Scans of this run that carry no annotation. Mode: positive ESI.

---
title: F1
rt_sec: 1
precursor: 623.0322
m_z: [331.953,351.958,393.970,413.978,415.972,455.985,457.982,475.992,477.987,478.991,540.006,541.010,558.019,623.032]
rel_int: [13,7,26,17,15,20,8,21,41,7,100,11,35,93]

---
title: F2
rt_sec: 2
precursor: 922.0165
m_z: [115.023,301.127,551.353,621.011,677.978,789.979,922.018]
rel_int: [5,3,3,3,6,5,100]

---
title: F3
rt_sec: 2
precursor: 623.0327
m_z: [289.943,331.952,351.959,393.967,413.973,415.969,455.987,457.980,475.994,477.988,540.007,541.006,558.017,623.031]
rel_int: [7,11,8,18,17,13,18,7,21,36,100,10,25,86]

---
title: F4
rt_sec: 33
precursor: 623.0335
m_z: [289.942,331.953,351.957,353.957,393.968,413.973,415.970,455.987,475.994,477.990,540.008,541.009,558.018,623.032]
rel_int: [7,10,9,7,22,15,15,21,24,38,100,12,30,80]

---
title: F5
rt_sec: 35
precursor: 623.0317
m_z: [289.943,331.952,351.958,393.968,413.974,415.973,455.987,457.985,475.994,477.986,540.007,541.010,558.015,623.034]
rel_int: [7,12,8,26,15,16,21,6,25,37,100,10,29,79]

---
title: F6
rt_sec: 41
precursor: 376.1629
m_z: [122.101,166.085,178.084,188.089,189.093,196.053,196.098,201.120,207.091,214.045,214.108,215.102,249.029,276.067]
rel_int: [7,7,8,7,6,5,24,14,5,6,100,5,6,7]

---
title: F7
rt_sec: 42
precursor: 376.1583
m_z: [111.061,120.071,136.071,166.086,178.089,185.071,196.094,201.125,214.070,214.107,215.113,242.114,246.970,292.114]
rel_int: [6,7,7,12,9,7,37,11,11,100,7,6,6,6]

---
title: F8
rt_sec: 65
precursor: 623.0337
m_z: [289.942,331.954,351.960,393.969,413.975,415.971,455.984,457.986,475.993,477.989,540.005,541.005,558.018,623.032]
rel_int: [9,11,10,25,15,16,22,7,23,45,100,12,39,90]

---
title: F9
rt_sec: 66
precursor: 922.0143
m_z: [494.816,622.014,657.928,789.944,922.014]
rel_int: [2,3,3,4,100]

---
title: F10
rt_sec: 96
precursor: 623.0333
m_z: [289.942,331.954,351.961,393.971,413.976,415.972,455.985,457.983,475.992,477.988,540.007,541.007,558.016,623.032]
rel_int: [9,12,10,24,17,13,19,7,23,39,100,12,31,95]

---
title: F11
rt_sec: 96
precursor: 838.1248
m_z: [144.080,214.105,217.098,218.089,355.078,406.109,540.005,621.878,622.033,622.938,623.027,624.052]
rel_int: [29,3,41,3,3,3,3,5,100,3,13,3]

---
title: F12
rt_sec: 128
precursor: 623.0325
m_z: [289.945,331.952,351.957,393.970,413.976,415.971,455.986,457.982,475.994,477.990,540.006,541.010,558.016,623.031]
rel_int: [6,12,8,24,15,14,23,7,25,39,100,15,35,90]

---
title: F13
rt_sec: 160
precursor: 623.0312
m_z: [289.943,331.950,351.962,393.970,413.975,415.971,455.986,457.982,475.992,477.988,540.005,541.007,558.017,623.032]
rel_int: [8,9,10,21,15,14,19,6,24,40,100,12,33,93]

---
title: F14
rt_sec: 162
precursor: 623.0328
m_z: [289.944,331.952,351.957,393.969,413.973,415.974,455.985,457.985,475.995,477.988,540.007,541.005,558.016,623.034]
rel_int: [7,14,8,22,17,14,21,7,23,40,96,14,29,100]

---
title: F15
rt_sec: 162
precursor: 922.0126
m_z: [301.071,302.074,303.063,319.076,323.053,328.138,539.994,677.976,786.743,789.898,790.012,922.006]
rel_int: [89,7,4,3,3,3,3,5,3,3,3,100]

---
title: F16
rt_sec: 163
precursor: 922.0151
m_z: [292.082,301.071,301.139,302.073,303.077,307.079,319.082,366.120,565.844,677.917,677.976,713.855,790.007,922.014]
rel_int: [2,26,2,2,4,2,3,2,2,3,2,2,3,100]

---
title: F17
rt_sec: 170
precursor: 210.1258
m_z: [98.052,130.086,142.072,151.042,155.085,167.039,167.064,176.981,185.070,210.125]
rel_int: [3,3,3,4,5,5,6,4,6,100]

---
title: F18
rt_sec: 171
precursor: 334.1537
m_z: [138.058,176.075,204.070,217.078,219.090,245.105,263.084,289.098,296.138,314.154,315.153,316.146,332.143,334.153]
rel_int: [10,11,10,12,15,26,34,16,18,43,13,17,11,100]

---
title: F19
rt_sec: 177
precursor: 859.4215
m_z: [169.095,247.141,266.154,318.181,395.189,397.203,413.203,445.188,542.129,542.246,543.248,544.255,545.254,613.267]
rel_int: [16,8,17,9,13,5,6,12,8,100,22,5,5,7]

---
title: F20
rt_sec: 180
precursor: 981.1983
m_z: [316.133,316.179,317.188,360.073,360.169,361.177,362.177]
rel_int: [4,24,7,2,100,18,3]

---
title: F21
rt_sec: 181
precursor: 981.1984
m_z: [316.181,317.176,360.171,361.173,362.171]
rel_int: [26,4,100,26,3]

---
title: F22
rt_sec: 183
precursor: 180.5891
m_z: [128.046,133.034,135.048,136.052,148.057,149.022,155.065,163.013,163.035,163.064,164.053,164.073,167.041,175.068]
rel_int: [25,22,63,62,27,65,32,22,50,100,24,22,22,28]

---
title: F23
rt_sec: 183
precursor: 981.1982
m_z: [316.180,317.182,360.169,361.174,362.174]
rel_int: [24,5,100,25,4]

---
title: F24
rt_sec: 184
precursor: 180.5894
m_z: [120.078,121.031,125.068,131.973,133.028,135.043,136.054,137.061,149.024,150.018,163.043,163.065,172.085,174.056]
rel_int: [24,19,18,21,17,43,16,17,100,20,78,56,17,21]

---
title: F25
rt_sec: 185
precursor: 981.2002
m_z: [316.178,317.187,360.170,361.111,361.174,362.181]
rel_int: [21,5,100,3,19,2]

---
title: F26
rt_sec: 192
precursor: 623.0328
m_z: [289.942,331.955,351.961,353.960,393.969,413.977,415.971,455.985,475.990,477.990,540.007,541.005,558.017,623.032]
rel_int: [7,13,8,7,20,15,15,19,22,40,100,11,32,89]

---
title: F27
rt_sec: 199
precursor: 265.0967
m_z: [153.994,185.073,205.076,206.083,207.056,207.089,208.094,219.089,220.098,235.080,247.086,248.091,249.104,265.100]
rel_int: [7,14,7,94,6,30,11,16,7,11,45,14,6,100]

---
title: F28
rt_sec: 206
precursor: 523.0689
m_z: [233.041,248.978,251.044,252.045,253.046,272.945,273.028,274.034,275.004,291.014,307.005,314.055,343.028,499.003]
rel_int: [2,2,18,5,3,3,100,10,2,2,3,2,3,3]

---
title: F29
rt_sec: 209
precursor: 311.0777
m_z: [152.064,153.069,154.075,175.013,233.037,248.981,250.992,251.046,252.051,253.047,266.990,269.061]
rel_int: [6,14,3,5,8,2,4,100,16,3,3,3]

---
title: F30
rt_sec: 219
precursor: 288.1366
m_z: [121.031,203.085,204.075,230.096,232.109,242.089,243.108,260.110,261.109,270.089,270.128,271.106,271.130,288.137]
rel_int: [1,3,1,1,2,4,1,18,2,1,5,1,2,100]

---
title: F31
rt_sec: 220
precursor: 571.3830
m_z: [166.085,169.096,185.164,187.107,199.179,200.137,200.182,212.095,213.161,214.120,227.174,228.182,229.121,246.146]
rel_int: [9,11,9,20,100,11,20,16,16,39,83,15,25,29]

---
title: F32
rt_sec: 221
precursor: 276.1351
m_z: [105.074,190.968,192.025,201.097,202.063,203.057,211.020,217.101,232.054,232.112,233.122,251.117,255.115,260.012]
rel_int: [11,7,8,8,7,8,7,8,13,100,14,10,7,7]

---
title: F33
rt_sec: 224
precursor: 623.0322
m_z: [289.946,331.953,351.957,393.970,413.975,415.972,455.988,457.984,475.994,477.990,540.006,541.006,558.018,623.034]
rel_int: [6,11,8,19,12,14,18,6,20,37,100,10,30,90]

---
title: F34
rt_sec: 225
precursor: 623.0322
m_z: [289.943,331.952,351.958,393.968,413.976,415.975,455.988,457.984,475.993,477.987,540.006,541.010,558.017,623.031]
rel_int: [9,13,9,24,13,15,18,8,25,38,100,14,33,86]

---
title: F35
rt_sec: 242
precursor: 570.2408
m_z: [175.101,401.272,491.327,500.230,500.256,516.203,518.265,536.175,536.214,536.264,552.172,552.216,554.262,570.239]
rel_int: [3,3,4,6,9,5,4,3,3,6,4,9,4,100]

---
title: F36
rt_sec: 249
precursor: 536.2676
m_z: [148.003,149.006,150.002,161.131,230.047,377.233,482.240,484.248,500.238,502.227,502.263,518.257,520.242,536.271]
rel_int: [100,5,8,6,13,6,6,6,8,5,12,12,5,8]

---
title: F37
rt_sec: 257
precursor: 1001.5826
m_z: [227.140,319.238,337.254,338.243,450.262,462.170,462.264,463.270,464.266,480.281,481.268,498.285,499.286,516.295]
rel_int: [3,4,19,5,3,6,100,23,6,39,13,21,4,6]

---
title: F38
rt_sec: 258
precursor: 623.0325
m_z: [289.945,331.952,351.960,393.972,413.976,415.974,455.987,457.983,475.994,477.988,540.007,541.004,558.016,623.032]
rel_int: [6,12,8,20,13,14,19,6,24,38,100,11,31,94]

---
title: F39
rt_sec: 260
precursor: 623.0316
m_z: [289.942,331.951,351.958,393.969,413.976,415.972,455.985,457.985,475.994,477.989,540.006,541.012,558.017,623.031]
rel_int: [6,11,9,21,14,14,17,6,22,36,96,10,35,100]

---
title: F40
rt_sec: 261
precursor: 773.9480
m_z: [201.163,337.254,462.265,463.268,480.276,481.281,482.279,498.285,499.293,516.299]
rel_int: [2,3,14,4,100,28,8,13,3,5]

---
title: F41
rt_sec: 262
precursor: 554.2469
m_z: [163.977,199.984,217.998,227.966,518.218,519.226,536.118,536.235,537.233,538.221,538.243,539.235,552.208,554.246]
rel_int: [2,5,3,1,5,3,1,22,4,3,3,1,1,100]

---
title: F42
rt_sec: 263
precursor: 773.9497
m_z: [126.024,337.249,462.263,463.271,480.278,481.280,482.279,498.288,499.285,516.294]
rel_int: [2,4,16,4,100,31,9,10,3,4]

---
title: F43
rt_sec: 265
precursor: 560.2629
m_z: [126.022,159.086,244.006,319.238,337.246,355.259,430.166,480.260,506.230,524.249,525.248,542.245,558.219,560.263]
rel_int: [8,5,7,6,16,9,7,11,7,7,6,15,9,100]

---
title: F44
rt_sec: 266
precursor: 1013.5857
m_z: [148.004,208.063,337.249,462.262,463.265,464.266,480.277,481.283,482.285,498.289,502.251,516.291,520.271,521.259]
rel_int: [6,10,12,63,23,6,100,28,10,18,6,7,37,6]

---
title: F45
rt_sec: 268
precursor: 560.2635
m_z: [126.017,166.137,185.130,205.042,254.207,334.102,337.250,504.325,524.240,557.219,557.272,558.198,558.250,560.266]
rel_int: [3,3,4,3,3,3,3,4,5,3,4,6,10,100]

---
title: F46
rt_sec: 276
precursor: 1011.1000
m_z: [464.282,465.285,466.281,482.291,483.297,484.290,500.303,501.305,504.269,522.285,523.288,524.282,999.613,1000.602]
rel_int: [97,31,9,43,16,5,17,5,11,100,28,8,9,6]

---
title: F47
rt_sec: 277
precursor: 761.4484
m_z: [148.004,464.281,465.284,466.282,482.290,483.288,486.262,487.267,500.309,504.276,505.279,522.285,523.289,524.287]
rel_int: [4,100,31,11,13,4,23,8,4,27,9,64,22,7]

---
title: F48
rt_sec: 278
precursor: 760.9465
m_z: [339.267,464.279,465.285,466.278,482.293,483.296,486.266,487.267,500.306,504.272,505.279,522.283,523.288,524.284]
rel_int: [4,100,35,9,15,6,25,8,3,30,8,67,20,6]

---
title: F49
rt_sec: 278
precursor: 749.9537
m_z: [201.164,339.266,464.281,465.284,466.283,482.293,483.290]
rel_int: [3,4,100,30,9,13,3]

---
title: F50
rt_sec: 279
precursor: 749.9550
m_z: [339.269,464.280,465.285,466.282,482.293,483.295,500.305]
rel_int: [4,100,30,9,12,4,2]

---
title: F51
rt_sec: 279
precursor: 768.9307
m_z: [201.162,339.267,464.281,465.283,466.284,482.292,486.236,486.274,502.231,503.239,504.271,505.284,522.284,523.290]
rel_int: [3,5,100,33,8,8,4,7,8,3,10,3,32,8]

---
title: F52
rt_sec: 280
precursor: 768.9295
m_z: [201.166,208.062,339.267,464.282,465.286,466.287,482.297,483.291,486.264,502.232,504.273,505.282,522.288,523.288]
rel_int: [4,3,6,100,28,11,5,3,8,6,9,3,32,9]

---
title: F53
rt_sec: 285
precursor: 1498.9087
m_z: [464.279,465.279,482.232,482.288,483.293,500.301,501.313,502.235,502.310,999.607,1000.499,1000.604,1001.623,1002.624]
rel_int: [62,14,14,52,31,87,19,8,8,100,23,75,35,12]

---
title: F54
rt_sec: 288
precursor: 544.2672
m_z: [135.082,203.184,217.177,237.141,239.087,253.093,255.184,303.106,508.229,520.228,524.227,542.210,542.258,544.268]
rel_int: [1,1,1,1,1,1,1,1,1,1,1,2,2,100]

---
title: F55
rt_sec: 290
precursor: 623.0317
m_z: [289.943,331.952,351.958,393.969,413.978,415.974,455.987,457.978,475.995,477.988,540.006,541.009,558.020,623.033]
rel_int: [9,15,10,20,18,11,24,9,26,44,100,10,30,89]

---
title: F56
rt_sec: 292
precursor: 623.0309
m_z: [287.946,331.953,351.958,353.954,393.970,413.977,415.970,455.989,475.994,477.989,540.004,541.008,558.016,623.031]
rel_int: [6,10,11,8,24,15,10,22,24,40,100,12,37,84]

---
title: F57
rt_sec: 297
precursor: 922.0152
m_z: [245.085,303.119,317.124,339.209,431.261,502.177,517.299,544.250,602.335,642.938,922.010]
rel_int: [6,7,5,6,6,5,5,8,5,5,100]

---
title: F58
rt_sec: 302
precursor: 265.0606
m_z: [141.014,143.030,152.062,153.068,159.019,168.021,169.056,171.019,189.030,190.039,207.039,215.028,233.042,265.062]
rel_int: [5,7,44,29,10,7,8,13,100,7,5,5,20,79]

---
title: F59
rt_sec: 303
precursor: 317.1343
m_z: [150.033,178.992,215.139,219.189,245.081,317.133]
rel_int: [4,4,5,8,4,100]

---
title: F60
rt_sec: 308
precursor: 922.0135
m_z: [219.162,241.074,301.050,357.193,414.893,472.181,544.259,616.061,687.046,922.019]
rel_int: [4,7,5,5,5,4,6,4,5,100]

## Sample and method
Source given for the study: animalia
Instrument: maXis
Preparation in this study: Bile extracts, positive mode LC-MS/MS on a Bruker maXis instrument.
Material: bile
Method: positive mode LC-MS/MS, maXis
Study: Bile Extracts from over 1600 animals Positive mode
